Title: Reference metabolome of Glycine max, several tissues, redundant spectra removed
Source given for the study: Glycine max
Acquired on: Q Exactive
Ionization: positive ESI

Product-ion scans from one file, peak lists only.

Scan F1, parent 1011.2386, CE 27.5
(145.0282 2)
(149.0231 2)
(153.0179 5)
(215.0699 6)
(243.0646 4)
(271.0594 100)
(272.0625 4)
(433.1119 4)

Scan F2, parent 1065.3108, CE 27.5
(381.0789 100)
(382.0824 3)

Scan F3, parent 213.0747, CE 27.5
(52.8342 40)
(54.8140 41)
(56.3993 48)
(57.7146 41)
(64.3830 42)
(91.7789 50)
(93.0097 43)
(196.0473 100)
(213.0755 83)

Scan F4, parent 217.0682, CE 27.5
(70.0652 4)
(84.0805 5)
(92.1028 4)
(119.0189 6)
(137.0290 5)
(162.0288 4)
(217.0678 100)

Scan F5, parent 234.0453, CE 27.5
(57.0335 40)
(60.9040 42)
(72.0806 56)
(85.0284 65)
(104.9012 43)
(119.0188 100)
(124.9701 41)
(161.0289 49)
(234.0452 74)

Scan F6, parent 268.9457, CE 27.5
(94.9292 15)
(215.2210 12)
(238.8110 12)
(268.9452 100)

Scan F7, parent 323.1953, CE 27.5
(50.2199 2)
(57.3311 2)
(59.1389 3)
(61.7702 2)
(75.6802 2)
(76.3915 3)
(83.8447 3)
(83.9289 2)
(121.2085 3)
(183.4461 3)
(206.9997 3)
(247.6575 3)
(323.1953 100)

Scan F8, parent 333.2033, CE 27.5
(56.9649 3)
(60.0447 2)
(67.0542 5)
(69.0699 4)
(79.0541 3)
(81.0698 7)
(92.1028 6)
(93.0696 5)
(95.0854 3)
(98.9749 4)
(105.0695 2)
(109.1013 4)
(116.9858 7)
(123.0799 4)
(134.9963 5)
(161.0128 4)
(229.0945 3)
(239.0449 3)
(315.1925 4)
(333.2032 100)

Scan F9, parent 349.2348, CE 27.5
(63.9386 2)
(69.0697 2)
(77.8995 2)
(92.1025 4)
(349.2342 100)

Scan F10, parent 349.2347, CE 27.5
(55.9546 1)
(55.9573 1)
(66.9386 2)
(67.0541 2)
(72.0811 2)
(81.0694 3)
(86.0963 2)
(89.8966 2)
(170.1761 2)
(289.1641 2)
(349.2341 100)

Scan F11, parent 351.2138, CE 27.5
(86.1056 1)
(91.0540 1)
(93.0696 1)
(351.2133 100)

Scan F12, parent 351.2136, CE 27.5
(59.9469 1)
(67.0542 1)
(71.8882 1)
(81.0698 1)
(121.0284 1)
(148.1060 1)
(157.8437 1)
(261.8289 1)
(334.8993 1)
(351.2133 100)
